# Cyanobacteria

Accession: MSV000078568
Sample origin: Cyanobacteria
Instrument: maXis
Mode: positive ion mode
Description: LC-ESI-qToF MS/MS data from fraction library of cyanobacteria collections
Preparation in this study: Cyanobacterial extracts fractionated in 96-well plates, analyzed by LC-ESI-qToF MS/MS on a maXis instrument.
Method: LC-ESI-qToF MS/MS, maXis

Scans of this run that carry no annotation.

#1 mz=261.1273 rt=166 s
261.1287 [999]
219.0972 [435]
185.1147 [257]
181.1220 [225]
179.9625 [145]
183.0988 [141]
259.1186 [137]
199.1088 [135]
201.1050 [132]
224.0748 [112]
222.0683 [107]
231.0917 [105]
213.1548 [103]
221.9378 [103]
120.0446 [99]
237.0999 [99]
147.0837 [97]
198.0934 [97]
223.0511 [97]
125.0948 [93]
134.9774 [93]
244.8642 [93]
236.8456 [92]
240.9834 [92]
182.0768 [90]
228.9888 [90]
236.9222 [88]
167.0721 [86]
171.1122 [86]
220.0924 [86]
229.0630 [86]
140.1173 [84]
154.1252 [84]
178.9413 [84]
180.9479 [84]
183.1365 [84]

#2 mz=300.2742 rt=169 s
300.2767 [999]
140.1420 [82]
263.7350 [78]
264.2322 [47]
291.7605 [25]
141.1416 [20]
219.1000 [20]
211.0679 [19]
222.0062 [19]
235.1581 [19]
240.9852 [19]
297.0578 [17]
220.1040 [16]
101.0042 [14]
298.1664 [14]
255.1994 [13]
292.2707 [13]
167.1264 [13]
191.1027 [13]
213.1259 [13]
130.0585 [13]
220.9932 [13]
258.0467 [13]
275.1878 [13]
137.0877 [12]
193.0861 [12]
257.2480 [12]
298.2385 [12]
119.0263 [12]
236.1603 [12]
257.0916 [12]
283.1585 [12]
155.1079 [12]
238.0451 [12]

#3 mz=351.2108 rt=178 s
351.2122 [999]
349.1947 [427]
217.0752 [69]
333.2024 [69]
136.9617 [66]
295.1834 [65]
177.0574 [63]
217.1221 [63]
331.1837 [63]
187.1527 [61]
157.0998 [59]
292.9342 [58]
191.1465 [57]
283.9228 [56]
287.1751 [55]
306.0117 [55]
233.1121 [54]
333.6882 [54]
297.1790 [53]
268.1094 [52]
105.0744 [51]
135.0838 [51]
310.1082 [51]
251.1549 [49]
336.0922 [48]
207.1362 [47]
224.9039 [47]
317.0488 [47]
271.0823 [46]
308.1008 [46]
141.0376 [45]
162.0703 [45]
207.7755 [45]
225.9797 [45]
291.1791 [45]
293.1046 [45]

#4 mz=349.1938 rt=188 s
349.1937 [999]
347.1797 [598]
207.0968 [364]
262.1511 [166]
303.1506 [158]
301.1422 [121]
205.0812 [116]
149.0942 [111]
151.0681 [108]
113.0556 [107]
208.1010 [107]
303.1790 [103]
101.0562 [101]
331.1870 [95]
229.1127 [90]
313.1732 [90]
329.1720 [87]
195.0988 [86]
260.1346 [85]
273.1478 [85]
244.1417 [83]
317.1683 [82]
259.1299 [72]
171.0785 [68]
58.9421 [66]
173.0968 [66]
289.1147 [63]
203.1347 [62]
179.0815 [61]
189.0890 [61]
247.1308 [61]
259.3015 [61]
133.0674 [60]
135.1117 [60]
139.1062 [60]
251.1773 [60]

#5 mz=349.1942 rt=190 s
349.1943 [999]
207.0975 [815]
347.1793 [761]
262.1503 [377]
303.1541 [200]
189.0887 [190]
331.1869 [187]
208.1068 [180]
205.0804 [124]
332.1864 [114]
311.1562 [112]
125.0592 [107]
261.1425 [94]
304.1619 [93]
165.0848 [88]
107.0509 [83]
313.1804 [81]
314.1850 [81]
157.0597 [79]
105.0700 [77]
221.9734 [77]
333.1986 [74]
189.1211 [73]
203.1329 [73]
274.0002 [73]
165.0543 [71]
193.1219 [71]
279.1572 [71]
265.1704 [70]
285.9353 [70]
143.0831 [68]
172.0821 [68]
317.1874 [68]
206.1206 [67]
289.1686 [67]
315.1912 [67]

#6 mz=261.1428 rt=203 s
245.1546 [999]
247.0587 [875]
213.0996 [775]
236.9438 [764]
221.0463 [718]
259.2834 [718]
259.1674 [662]
157.1046 [629]
147.0427 [606]
155.1078 [606]
173.0286 [606]
109.1036 [595]
133.1064 [595]
161.0357 [595]
243.0829 [595]
167.0310 [561]
179.0840 [561]
188.0852 [561]
123.1016 [550]
147.1027 [550]
221.1143 [539]
227.1812 [539]
233.1470 [539]
239.0502 [539]
125.0370 [528]
193.0556 [528]
174.1510 [516]
181.1221 [516]
212.2347 [516]
219.1299 [516]
201.1588 [505]
162.9747 [494]
169.0099 [494]
175.0715 [494]
203.0943 [494]
229.0721 [494]

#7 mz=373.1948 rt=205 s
373.1948 [999]
327.1553 [870]
286.1512 [759]
371.1775 [536]
231.0985 [437]
191.0651 [435]
355.1873 [386]
328.1609 [303]
287.1205 [252]
229.1199 [206]
287.1570 [201]
245.1118 [185]
268.1387 [180]
232.1070 [167]
246.1161 [159]
269.1481 [159]
189.0834 [150]
289.1043 [145]
192.0706 [137]
285.1461 [132]
303.1597 [132]
167.0618 [127]
233.0848 [127]
129.0638 [125]
151.0338 [125]
301.1394 [125]
149.0550 [123]
228.1090 [122]
257.1122 [122]
356.1846 [115]
205.1216 [113]
309.1370 [113]
190.0901 [109]
206.1024 [99]
207.0932 [99]
227.1366 [99]

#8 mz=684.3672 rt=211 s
684.3714 [999]
365.1928 [93]
397.1848 [93]
152.0837 [78]
371.1021 [78]
320.1530 [67]
397.2161 [64]
465.0558 [63]
387.2066 [62]
355.1819 [59]
239.1026 [58]
286.1274 [58]
262.0232 [57]
270.1952 [57]
293.1833 [57]
551.2575 [55]
681.4524 [55]
237.0940 [54]
504.7026 [54]
668.3603 [54]
379.8685 [53]
429.2298 [53]
190.1162 [52]
200.8851 [52]
339.1592 [52]
398.1766 [52]
420.2711 [52]
641.1149 [52]
196.0985 [49]
223.0602 [49]
345.1805 [49]
483.1179 [49]
557.1614 [49]
681.3381 [49]
329.2496 [48]
389.1885 [48]

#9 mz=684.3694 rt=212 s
684.3726 [999]
387.1978 [119]
397.1828 [68]
456.2188 [67]
247.1299 [55]
319.1866 [48]
388.2100 [46]
133.1019 [46]
316.1653 [44]
588.2913 [41]
320.1118 [39]
132.0225 [39]
261.0609 [38]
235.1246 [37]
391.6664 [37]
301.1432 [36]
425.3748 [36]
149.1331 [35]
176.7876 [35]
201.1222 [35]
536.2991 [35]
681.0662 [35]
198.0937 [34]
344.1017 [34]
240.0611 [33]
384.0424 [33]
167.0595 [32]
312.1390 [32]
425.1942 [32]
614.1209 [32]
178.0814 [31]
398.1927 [31]
414.0840 [31]
681.3799 [31]
295.0608 [30]
495.2944 [30]

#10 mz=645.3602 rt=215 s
298.1767 [999]
645.3609 [663]
454.2695 [347]
134.0960 [290]
135.0948 [179]
455.2744 [159]
379.2132 [144]
467.0711 [140]
331.1882 [137]
138.0565 [135]
299.1814 [131]
435.8861 [120]
391.2291 [118]
201.0939 [116]
333.2017 [111]
375.2084 [111]
597.5721 [111]
643.2697 [109]
298.9676 [107]
222.1100 [102]
317.1806 [102]
506.1524 [102]
551.6548 [102]
180.0710 [100]
398.0138 [100]
258.9490 [98]
322.7237 [98]
345.1065 [98]
154.9468 [96]
367.1978 [94]
305.1394 [92]
361.0984 [92]
370.2246 [92]
577.3215 [92]
241.0547 [89]
293.0879 [89]

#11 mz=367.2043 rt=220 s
367.2043 [999]
333.2013 [470]
207.0982 [463]
221.1111 [195]
279.1187 [129]
289.1742 [121]
208.1011 [73]
222.1192 [71]
261.1090 [69]
291.1865 [62]
205.0876 [59]
251.1279 [59]
104.0493 [58]
344.6814 [58]
320.1793 [56]
157.0988 [55]
164.0758 [54]
107.0798 [53]
300.0836 [53]
187.0650 [52]
273.1444 [52]
291.0945 [52]
307.0912 [52]
308.1360 [50]
165.0892 [49]
250.1203 [49]
316.1959 [49]
347.2284 [49]
349.8480 [49]
242.1344 [48]
252.9753 [48]
315.2233 [48]
347.1913 [48]
122.0703 [47]
163.1098 [47]
195.0965 [47]

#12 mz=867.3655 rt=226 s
453.1654 [999]
454.1664 [279]
455.1684 [180]
437.1919 [51]
438.1909 [40]
456.1624 [37]
457.1136 [22]
770.5829 [20]
454.2310 [20]
468.1942 [19]
557.4274 [18]
453.2527 [17]
596.3252 [16]
339.1854 [16]
262.1770 [15]
439.1945 [15]
699.9039 [15]
573.5238 [15]
366.9563 [15]
821.2933 [14]
451.7971 [14]
455.0832 [14]
283.0240 [14]
299.9276 [14]
627.9969 [14]
642.8929 [14]
421.1025 [13]
453.2872 [13]
353.1643 [13]
371.0242 [12]
775.2808 [12]
820.0275 [12]
575.2888 [12]
453.8784 [12]

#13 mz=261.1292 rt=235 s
261.1291 [999]
233.0416 [133]
181.1023 [121]
205.0762 [97]
115.0558 [83]
136.0318 [83]
210.9812 [77]
153.0918 [76]
162.9749 [74]
163.9739 [73]
189.0940 [70]
231.9794 [70]
189.0036 [68]
201.0093 [68]
203.0746 [68]
227.1814 [68]
241.1413 [68]
179.9614 [67]
223.1279 [66]
259.2099 [66]
144.9985 [64]
193.1193 [64]
221.0494 [64]
235.0970 [64]
259.0774 [64]
204.0815 [63]
219.9381 [63]
225.0713 [61]
160.9424 [58]
203.0292 [58]
239.2196 [58]
107.0490 [57]
151.0399 [57]
107.0675 [56]
258.9587 [56]
145.0968 [54]

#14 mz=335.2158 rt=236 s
335.2185 [999]
317.2084 [325]
177.1293 [279]
315.1960 [190]
287.1959 [188]
299.2002 [176]
281.1899 [158]
333.2052 [158]
163.1086 [153]
219.1316 [153]
130.0768 [146]
177.0896 [146]
185.1301 [117]
147.0821 [114]
239.1398 [110]
233.1512 [108]
129.0709 [105]
187.1131 [100]
333.1661 [100]
174.1276 [96]
169.1085 [94]
179.1109 [94]
290.2261 [94]
214.9665 [92]
60.0259 [91]
161.1294 [91]
165.0488 [91]
247.0716 [91]
160.1179 [89]
273.1819 [89]
300.1956 [89]
185.0978 [87]
307.2251 [87]
225.1611 [85]
292.0192 [85]
333.2891 [85]

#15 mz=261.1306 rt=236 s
261.1302 [999]
101.0623 [106]
205.0794 [101]
199.0896 [97]
259.1237 [95]
207.0851 [93]
179.1376 [85]
143.0828 [84]
97.0648 [81]
145.1017 [79]
141.0639 [78]
185.1165 [78]
187.1395 [78]
157.0625 [74]
210.1611 [74]
242.0851 [73]
231.1346 [71]
149.0749 [70]
220.9312 [70]
197.0336 [68]
201.1647 [68]
201.1929 [68]
258.0053 [67]
133.0905 [65]
240.0270 [63]
121.0654 [62]
152.9885 [62]
119.0742 [59]
219.1244 [57]
257.9254 [57]

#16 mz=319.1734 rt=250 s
239.1974 [999]
240.2012 [146]
301.1691 [140]
317.2102 [106]
173.0625 [82]
319.1727 [79]
251.0711 [68]
225.1606 [67]
203.1055 [63]
100.9981 [60]
285.1298 [60]
257.1890 [59]
317.1351 [55]
162.9710 [54]
258.9007 [54]
159.0766 [52]
215.1382 [51]
300.1971 [51]
155.0779 [50]
250.0426 [48]
301.2080 [48]
183.1122 [47]
299.1222 [47]
241.1999 [38]
239.1582 [32]

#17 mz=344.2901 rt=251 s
344.2938 [999]
319.1766 [509]
301.1647 [421]
245.1898 [311]
157.0519 [292]
320.1789 [171]
139.0385 [161]
120.0838 [88]
253.1452 [88]
246.1490 [86]
129.0683 [80]
175.0582 [80]
254.1961 [80]
304.1794 [79]
236.1997 [77]
256.1697 [75]
97.0952 [69]
241.1533 [66]
265.1735 [66]
323.1668 [66]
245.8805 [63]
129.9880 [61]
143.0349 [61]
171.0652 [60]
284.1675 [60]
189.0787 [59]
224.1075 [59]
227.1780 [59]
255.1570 [57]
297.2147 [57]
165.0177 [56]
257.1486 [56]
111.1126 [54]
128.0820 [54]
274.1779 [53]
163.0754 [51]

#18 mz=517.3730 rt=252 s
301.1655 [999]
319.1775 [425]
517.3755 [329]
320.1791 [261]
157.0523 [160]
245.1881 [108]
193.0748 [107]
337.1828 [107]
318.3865 [105]
171.0731 [103]
282.0978 [101]
366.6825 [98]
301.0670 [96]
314.9332 [94]
153.0588 [92]
294.1720 [92]
283.0447 [91]
441.3419 [91]
321.1626 [89]
139.0450 [87]
203.0913 [87]
302.1687 [87]
153.1211 [85]
286.3035 [84]
318.1663 [84]
175.0587 [82]
284.1642 [82]
233.0686 [80]
304.1711 [80]
475.2964 [78]
515.3051 [78]
71.8949 [76]
299.1495 [76]
192.9890 [73]
239.1963 [73]
119.0978 [71]

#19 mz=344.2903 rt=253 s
344.2923 [999]
245.1929 [420]
301.1685 [231]
319.1780 [203]
236.1869 [168]
157.0512 [62]
227.1783 [58]
302.1761 [56]
246.2001 [51]
171.0707 [48]
273.1702 [46]
271.1513 [42]
320.1837 [41]
303.1720 [38]
291.1929 [32]
236.7693 [31]
137.0877 [31]
292.2059 [31]
169.1210 [30]
97.1000 [28]
196.1403 [28]
287.1900 [28]
139.0433 [28]
209.1522 [28]
300.0492 [28]
153.0562 [27]
337.1936 [27]
275.7030 [27]
255.1608 [26]
326.2804 [26]
245.2414 [25]
255.1993 [25]
301.2294 [25]
212.1130 [24]
234.1427 [24]
236.1541 [24]

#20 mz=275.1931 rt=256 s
245.1929 [999]
236.1885 [272]
157.0510 [258]
175.0663 [153]
139.0435 [123]
139.1336 [108]
254.1975 [106]
96.0769 [84]
196.1356 [82]
82.0580 [81]
140.0467 [73]
171.0654 [73]
245.2968 [70]
255.1618 [67]
140.1459 [66]
247.1933 [66]
151.0447 [61]
246.2002 [61]
110.9177 [60]
134.9808 [59]
220.1270 [59]
273.1863 [59]
165.9012 [58]
193.9970 [57]
236.8025 [57]
117.0713 [55]
153.0510 [55]
185.0974 [55]
128.0844 [54]
263.1746 [54]
239.8726 [53]
178.1238 [52]
163.1186 [51]
259.1988 [49]
147.1079 [48]
139.0780 [47]

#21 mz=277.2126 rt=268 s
277.2145 [999]
135.1161 [215]
259.2039 [181]
121.1001 [135]
159.1132 [124]
91.0544 [109]
173.1300 [104]
149.1291 [95]
239.1976 [85]
163.1472 [74]
241.1924 [74]
275.1891 [70]
135.0954 [64]
133.0987 [61]
236.1815 [61]
253.1080 [61]
275.3362 [61]
275.2206 [58]
137.1319 [54]
179.1026 [54]
193.1262 [54]
99.9567 [53]
222.1544 [53]
185.1596 [52]
221.1469 [52]
235.1689 [52]
200.1466 [51]
203.1453 [51]
197.1087 [49]
107.0922 [48]
136.1199 [48]
150.1361 [48]
161.0609 [47]
239.0748 [46]
252.0611 [46]
275.1109 [46]

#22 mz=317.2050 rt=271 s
317.2074 [999]
315.2225 [234]
299.1972 [147]
239.1949 [116]
315.1032 [62]
300.1939 [55]
259.8593 [47]
155.1425 [46]
301.2081 [41]
232.1005 [40]
275.1931 [40]
205.1189 [40]
168.1803 [38]
251.1992 [37]
269.1492 [37]
195.0824 [36]
302.0624 [36]
158.9612 [36]
285.1920 [36]
88.8796 [34]
185.9676 [34]
229.1113 [34]
233.0475 [34]
252.1970 [34]
254.1320 [34]
269.9269 [34]
162.9711 [33]
204.0911 [33]
284.0403 [33]
147.0765 [31]
111.1127 [30]
141.1276 [30]
159.1118 [30]
237.1797 [30]
262.1198 [30]
298.1765 [30]

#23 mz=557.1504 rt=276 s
289.0717 [999]
291.0690 [837]
253.0940 [507]
290.0733 [208]
292.0722 [145]
255.0912 [142]
293.0650 [118]
254.1001 [64]
256.0952 [50]
330.0896 [30]
294.0697 [27]
188.2080 [26]
172.9971 [25]
243.3031 [25]
109.1056 [23]
218.0881 [23]
287.1649 [22]
226.9501 [20]
287.9074 [20]
499.9779 [20]
294.1277 [20]
476.1170 [20]
479.1793 [20]
164.0221 [19]
505.0017 [19]
198.1775 [19]
200.8454 [19]
285.0507 [19]
289.7374 [19]
375.0499 [18]
48.9088 [16]
193.1246 [16]
75.9919 [16]
161.1139 [16]
339.1862 [16]
476.9207 [16]

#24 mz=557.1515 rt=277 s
289.0715 [999]
291.0692 [479]
253.0955 [400]
255.0911 [109]
290.0747 [98]
254.0963 [93]
292.0714 [73]
293.0652 [70]
256.0939 [36]
189.1210 [33]
316.1778 [19]
289.0195 [17]
555.2548 [17]
217.1127 [17]
187.0002 [16]
237.1826 [16]
142.1840 [16]
294.0717 [16]
220.9350 [15]
257.0943 [15]
330.0897 [15]
102.9860 [15]
210.8305 [14]
287.8027 [14]
335.1513 [14]
271.0855 [14]
489.1116 [14]
87.0316 [13]
291.9267 [13]
287.1885 [13]
387.9717 [13]
391.9020 [13]
524.1623 [13]
294.0287 [12]
307.0883 [12]

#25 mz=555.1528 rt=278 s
289.0721 [999]
291.0689 [532]
253.0943 [361]
290.0738 [166]
255.0921 [123]
254.0975 [114]
292.0692 [100]
293.0611 [60]
349.8774 [39]
301.1876 [37]
289.1741 [29]
387.1607 [26]
293.1123 [24]
416.8135 [24]
223.9616 [24]
289.1105 [24]
65.0490 [23]
497.0404 [23]
202.9920 [22]
216.9520 [22]
198.8448 [21]
256.0966 [21]
291.1654 [21]
361.2148 [21]
123.1214 [19]
217.1162 [19]
336.0410 [19]
238.7516 [19]
319.1328 [19]
182.9264 [18]
196.7678 [18]
218.1262 [18]
234.1516 [18]
298.9087 [18]
458.9973 [18]
291.1926 [17]

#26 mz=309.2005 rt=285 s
235.1283 [999]
309.1991 [481]
239.1937 [220]
121.0605 [205]
194.1268 [180]
291.1928 [92]
236.1348 [83]
223.1266 [79]
307.2209 [79]
292.2022 [75]
293.2101 [75]
149.0905 [68]
307.1823 [67]
149.1288 [66]
165.0496 [62]
294.2101 [61]
207.1007 [55]
191.1052 [53]
245.2006 [53]
153.0767 [48]
203.1253 [48]
48.9979 [47]
181.0978 [46]
307.0884 [45]
154.1202 [43]
262.1826 [43]
199.0723 [43]
122.0636 [42]
201.0767 [42]
207.1394 [42]
266.1922 [41]
163.1159 [40]
165.0868 [40]
171.1121 [40]
221.9632 [40]
240.1993 [40]

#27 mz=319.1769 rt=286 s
239.1958 [999]
240.2041 [341]
317.1388 [144]
238.2167 [96]
239.0956 [94]
245.1881 [94]
195.0211 [88]
182.8511 [85]
101.0040 [81]
118.9566 [81]
152.0025 [81]
301.1627 [81]
66.8886 [77]
133.0971 [74]
128.1406 [68]
153.0595 [68]
241.1997 [68]
299.1978 [68]
275.1147 [66]
299.1221 [66]
317.2117 [53]

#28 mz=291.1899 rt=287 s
291.1922 [999]
160.1317 [109]
273.2094 [91]
253.0917 [76]
239.0900 [69]
271.1250 [57]
110.0745 [48]
239.1702 [48]
157.1221 [46]
93.0691 [46]
168.1390 [46]
257.1999 [46]
237.1583 [44]
123.0773 [43]
276.9502 [43]
281.8407 [43]
275.1891 [42]
236.0928 [41]
255.1769 [41]
271.1955 [41]
142.1189 [40]
233.0943 [40]
107.0839 [39]
111.0812 [39]
158.9311 [39]
201.0910 [38]
207.1306 [38]
223.0928 [38]
227.1482 [38]
121.1046 [36]
220.9277 [36]
157.0947 [36]
169.0202 [36]
273.1838 [36]
161.1354 [35]
245.1852 [34]

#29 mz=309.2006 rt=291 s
235.1286 [999]
309.2018 [862]
149.0909 [492]
166.0940 [183]
291.1903 [140]
121.0602 [130]
195.0991 [83]
236.1309 [73]
293.2121 [61]
250.2153 [49]
275.1970 [43]
292.1884 [42]
307.1593 [42]
207.0957 [40]
184.1044 [38]
221.1214 [37]
267.0985 [35]
249.9163 [32]
268.2275 [32]
104.1424 [31]
198.1463 [31]
178.1366 [31]
209.1141 [31]
218.1641 [31]
234.9742 [31]
151.0687 [30]
269.1256 [30]
236.1709 [29]
307.2190 [29]
138.1005 [29]
155.1024 [29]
235.1695 [29]
243.2065 [29]
181.0810 [28]
135.1126 [28]
139.1081 [28]

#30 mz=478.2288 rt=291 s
478.2295 [999]
289.0800 [74]
343.1891 [74]
367.2157 [74]
233.0682 [67]
476.2246 [66]
464.1964 [61]
470.4956 [60]
241.0941 [58]
245.0443 [58]
108.9287 [54]
140.0558 [54]
463.2163 [49]

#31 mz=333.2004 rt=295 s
246.1579 [999]
207.0980 [980]
333.2024 [703]
287.1606 [602]
206.1258 [411]
315.1922 [309]
247.1594 [238]
229.0780 [199]
288.1634 [190]
151.0696 [163]
133.0624 [153]
209.1138 [134]
165.0894 [118]
313.1677 [114]
275.1987 [112]
331.1809 [111]
195.0972 [110]
207.1293 [108]
286.1502 [108]
235.1255 [102]
221.1098 [101]
257.1915 [101]
316.1942 [99]
165.0536 [98]
205.1243 [91]
271.1249 [88]
273.1845 [87]
291.1315 [87]
217.0743 [81]
230.9405 [81]
331.1287 [79]
224.1046 [78]
103.9835 [76]
147.0113 [75]
232.0458 [75]
245.1473 [75]

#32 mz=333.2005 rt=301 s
287.1599 [999]
207.0973 [902]
333.2027 [710]
206.1264 [368]
247.1275 [353]
275.2000 [187]
229.0799 [186]
331.1511 [140]
133.0609 [135]
173.0901 [118]
288.1600 [118]
313.1783 [116]
315.1913 [91]
259.1649 [74]
208.1005 [67]
316.1963 [67]
121.0256 [65]
195.0994 [64]
235.1295 [62]
245.1465 [61]
275.1555 [60]
236.1348 [58]
175.1084 [57]
286.1543 [54]
292.2271 [53]
331.2303 [53]
228.1543 [52]
276.1228 [49]
249.0964 [48]
257.1840 [47]
260.1690 [47]
291.1323 [46]
329.1736 [46]
223.1493 [45]
137.1226 [45]
191.1026 [45]

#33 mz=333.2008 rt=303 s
206.1272 [999]
333.2023 [931]
207.0974 [857]
287.1608 [605]
247.1275 [443]
229.0790 [310]
133.0594 [284]
235.1297 [269]
299.1358 [233]
331.1838 [213]
313.1755 [152]
315.1942 [144]
288.1669 [132]
275.1983 [115]
331.1543 [115]
217.0797 [113]
173.0930 [107]
292.2246 [106]
221.1142 [90]
238.1254 [90]
257.1858 [90]
208.1010 [86]
275.1562 [85]
248.1341 [80]
251.1013 [80]
195.1002 [79]
134.0619 [76]
217.1579 [73]
176.2030 [70]
177.1369 [69]
203.1055 [66]
300.1350 [65]
201.1248 [62]
200.0806 [61]
206.0832 [60]
316.1939 [58]

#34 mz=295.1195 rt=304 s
275.1987 [999]
293.2089 [570]
147.1139 [270]
249.0780 [265]
160.1321 [216]
231.0660 [179]
295.1216 [175]
159.1146 [173]
133.0988 [144]
257.1855 [138]
119.0835 [135]
213.1014 [129]
135.1171 [120]
276.1975 [118]
91.0537 [115]
229.0813 [112]
250.0815 [112]
145.0958 [98]
173.1300 [98]
121.1010 [97]
189.1301 [92]
163.1104 [89]
211.0625 [89]
240.1872 [89]
251.0769 [89]
131.0858 [88]
177.1247 [85]
123.1174 [80]
137.0930 [80]
239.1753 [80]
185.1329 [79]
191.1412 [73]
167.0183 [71]
169.0022 [71]
218.0589 [71]
221.1522 [69]

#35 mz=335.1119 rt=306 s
335.1143 [999]
299.1378 [904]
247.1283 [798]
301.1367 [241]
248.1342 [196]
333.2048 [151]
207.0987 [141]
300.1390 [134]
275.1968 [121]
333.1523 [99]
235.1243 [91]
258.2760 [89]
161.1015 [77]
164.0504 [77]
296.0688 [76]
237.0910 [71]
331.1577 [71]
292.2253 [68]
133.0647 [67]
298.8817 [65]
299.2052 [63]
315.1937 [63]
259.1317 [62]
133.0996 [60]
154.9418 [60]
288.1544 [60]
234.2494 [59]
236.1328 [59]
261.1798 [59]
121.0247 [58]
250.1563 [56]
263.1559 [56]
149.0942 [55]
195.9314 [55]
163.1071 [54]
206.1275 [54]

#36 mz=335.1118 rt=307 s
335.1131 [999]
247.1301 [600]
299.1367 [520]
248.1309 [119]
301.1343 [86]
333.2012 [79]
315.2008 [51]
251.0994 [45]
287.1563 [44]
300.1415 [43]
207.0977 [42]
203.0151 [38]
276.2124 [36]
121.0324 [34]
249.1438 [33]
246.1221 [33]
230.0917 [32]
206.1267 [31]
278.2173 [31]
316.1882 [30]
172.1032 [29]
201.1223 [29]
219.1340 [29]
306.2524 [29]
319.0764 [29]
222.1190 [28]
187.1095 [27]
189.1049 [27]
313.1949 [27]
177.1263 [27]
193.0917 [27]
148.1189 [26]
221.1175 [26]
312.1004 [26]
321.3273 [26]
333.0019 [26]

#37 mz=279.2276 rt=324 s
279.2303 [999]
123.1148 [470]
209.1558 [437]
133.0962 [345]
175.1452 [320]
243.2056 [312]
137.1285 [290]
245.2132 [287]
223.1668 [272]
147.1172 [246]
195.1349 [231]
261.2191 [231]
131.0818 [209]
137.1482 [202]
107.0868 [198]
219.9940 [195]
109.0995 [191]
222.0060 [191]
219.1033 [187]
152.0688 [184]
241.0761 [180]
134.9890 [173]
239.0685 [173]
259.2339 [173]
145.1038 [169]
180.9827 [169]
181.1193 [169]
98.0298 [165]
121.1034 [165]
195.9534 [165]
242.1899 [165]
149.1268 [162]
177.1237 [162]
180.1109 [158]
259.2083 [158]
165.1610 [154]

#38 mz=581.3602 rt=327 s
581.3649 [999]
365.9406 [123]
559.1840 [119]
501.0477 [113]
230.1190 [105]
482.7116 [103]
513.1264 [96]
477.8611 [94]
486.8090 [94]
209.9851 [90]
498.9648 [90]
128.9465 [88]
281.1232 [88]
335.2141 [88]
349.1675 [88]
356.9048 [88]
451.2535 [88]
263.1265 [86]
347.9449 [86]
533.0825 [86]
307.8674 [84]
413.4365 [84]
482.1520 [84]
502.8269 [84]
348.7473 [82]
425.1084 [82]
174.1040 [80]
255.9601 [80]
265.1418 [80]
420.1002 [80]
149.0943 [78]
183.1369 [78]
341.0545 [78]
294.9345 [76]
295.1499 [76]
379.9115 [76]

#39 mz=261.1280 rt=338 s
261.1289 [999]
259.2827 [212]
171.0345 [99]
183.0723 [99]
240.0764 [97]
259.1217 [89]
205.9410 [85]
105.1201 [82]
194.0888 [82]
196.0932 [80]
205.0423 [80]
258.2822 [78]
210.1092 [77]
129.0935 [74]
206.8646 [74]
255.0185 [72]
258.0214 [72]
212.8996 [71]
101.0023 [68]
259.0762 [66]
109.1017 [65]
206.9133 [65]
218.0856 [65]
91.0621 [63]
198.9268 [63]
199.1430 [62]
219.0891 [62]
219.9945 [62]
259.1608 [55]
133.0630 [54]

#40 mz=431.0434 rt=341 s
395.0707 [999]
397.0656 [658]
431.0443 [166]
396.0711 [145]
263.1196 [142]
226.9487 [125]
398.0655 [119]
129.0593 [102]
282.9009 [101]
144.0771 [93]
169.0823 [86]
235.1121 [84]
140.0490 [80]
300.9184 [80]
376.1146 [80]
303.0455 [78]
371.1364 [78]
359.0959 [76]
328.2136 [75]
329.0219 [75]
341.1355 [75]
367.2928 [75]
233.0444 [73]
357.1975 [73]
415.2514 [73]
416.2451 [71]
429.1676 [69]
267.0178 [67]
281.0593 [67]
330.2469 [67]
337.1659 [67]
429.2498 [67]
428.1456 [65]
285.0975 [58]
395.1485 [52]
